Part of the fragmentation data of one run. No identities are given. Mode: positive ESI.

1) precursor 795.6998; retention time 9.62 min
Product m/z	Height %
292.1946	14
352.1392	5
476.3025	30
477.2906	8
504.2517	71
505.2621	24
506.2284	13
522.2794	15
523.2253	7
593.2795	12
594.1791	5
611.3152	19
612.2264	9
690.2831	5
751.3475	6
759.3645	10
760.3146	5
767.3469	9
768.3237	5
777.3487	100
778.2977	76
779.2739	13

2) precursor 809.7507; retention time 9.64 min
Product m/z	Height %
399.1738	3
464.2403	2
476.2936	9
504.2581	24
505.1991	6
522.2570	2
591.3026	2
607.2382	7
625.2486	10
626.2924	3
747.3355	4
764.4089	3
765.3469	31
766.4154	13
773.2841	3
774.2454	3
781.2938	4
791.3097	100
792.2455	53

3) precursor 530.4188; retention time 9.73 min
Product m/z	Height %
157.1106	8
158.0655	9
175.0543	57
176.0128	5
226.2461	3
328.1402	4
329.1976	2
338.2409	3
356.1859	100
357.2149	21
512.2238	16

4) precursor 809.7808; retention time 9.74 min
Product m/z	Height %
292.2780	5
399.1632	2
476.2399	4
504.2131	19
505.1560	4
520.2147	3
522.2107	2
607.1654	5
610.2374	2
625.3172	8
648.2362	3
660.2258	2
747.2761	3
748.2418	3
764.3005	2
765.3287	25
766.3538	11
773.3106	4
781.3265	4
791.3001	100
792.2814	44
793.3281	5

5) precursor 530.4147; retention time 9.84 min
Product m/z	Height %
157.1071	9
158.0957	8
175.0886	66
176.0570	5
226.1949	3
328.0083	4
329.1060	3
355.7816	8
356.2110	100
356.9108	6
357.1913	18
411.2928	3
511.3399	6
512.2823	16
513.2090	9
514.2411	2
515.1570	3

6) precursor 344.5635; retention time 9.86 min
Product m/z	Height %
102.1356	55
120.1412	100
173.0905	19
183.0815	12
217.1739	14
240.1776	9
241.1465	8
244.9442	60
245.9204	9
247.2088	10
265.2728	9
298.2386	12
299.1943	11
300.3140	95
301.2703	32
306.0223	9
323.8525	9
325.0970	26
326.2374	35
327.1989	14
332.1194	11
334.0842	23

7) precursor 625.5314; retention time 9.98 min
Product m/z	Height %
199.1152	13
259.0783	13
271.1484	35
287.1270	31
315.2004	16
331.1112	14
347.0734	18
348.1245	13
375.1621	100
376.1462	15
391.1114	31
392.1167	12
419.1536	16
420.1247	16
513.2416	85
514.1956	46
520.2109	14
536.1830	20
554.1699	26
570.1781	20
607.1436	55
608.1312	29

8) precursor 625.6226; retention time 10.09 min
Product m/z	Height %
199.0759	27
271.1241	32
287.1209	52
331.2056	30
375.1663	83
391.0631	41
419.2757	28
497.0986	29
513.1804	72
536.0151	100
536.2455	66
553.1863	30
580.1674	32
583.2443	66
589.0302	30
599.2264	29
606.0682	50
606.9830	88
607.2762	36
608.2037	45
609.1873	97
610.2384	34

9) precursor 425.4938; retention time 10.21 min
Product m/z	Height %
221.9129	9
251.1277	15
269.1501	12
271.1829	10
277.9274	26
281.1743	15
283.1387	24
284.1270	14
325.1624	10
337.2037	11
339.9842	42
367.9463	74
369.0235	13
369.2459	12
377.1880	13
379.2271	17
389.2119	24
390.2616	13
406.2206	17
407.2325	100
408.2308	36
409.2826	32

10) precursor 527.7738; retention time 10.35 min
Product m/z	Height %
210.1752	4
212.2138	7
229.2337	44
230.2352	6
235.2027	3
253.2404	6
254.2157	13
255.2025	4
271.2061	80
272.2284	9
281.2443	4
282.2676	7
300.2833	15
301.2686	3
318.2846	17
473.4182	2
491.4795	32
492.4973	12
493.4086	3
509.4433	100
510.4484	40
511.4548	6

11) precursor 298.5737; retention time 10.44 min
Product m/z	Height %
172.9593	100
192.0205	14
224.0846	31
229.0482	8
233.0522	25
238.0884	43
263.1151	42
271.2093	78
277.2604	5
278.9976	4
279.2703	43

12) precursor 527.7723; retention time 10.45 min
Product m/z	Height %
171.1909	3
210.1469	4
212.1751	7
229.1951	45
230.2138	11
253.2286	8
254.1378	10
255.1924	5
271.2034	67
272.2026	10
281.2676	7
282.2581	4
300.2393	8
301.3373	3
318.2953	18
474.3665	3
491.4786	34
492.4483	15
508.3779	3
509.4251	100
510.4350	33
511.4371	13

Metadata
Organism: Fungi
Mass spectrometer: amaZon X
Preparation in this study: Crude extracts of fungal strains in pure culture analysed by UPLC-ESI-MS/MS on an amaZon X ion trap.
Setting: root endosphere isolate
Method: UPLC-ESI-MS/MS, amaZon X
Material: crude extract of pure fungal culture
Dataset: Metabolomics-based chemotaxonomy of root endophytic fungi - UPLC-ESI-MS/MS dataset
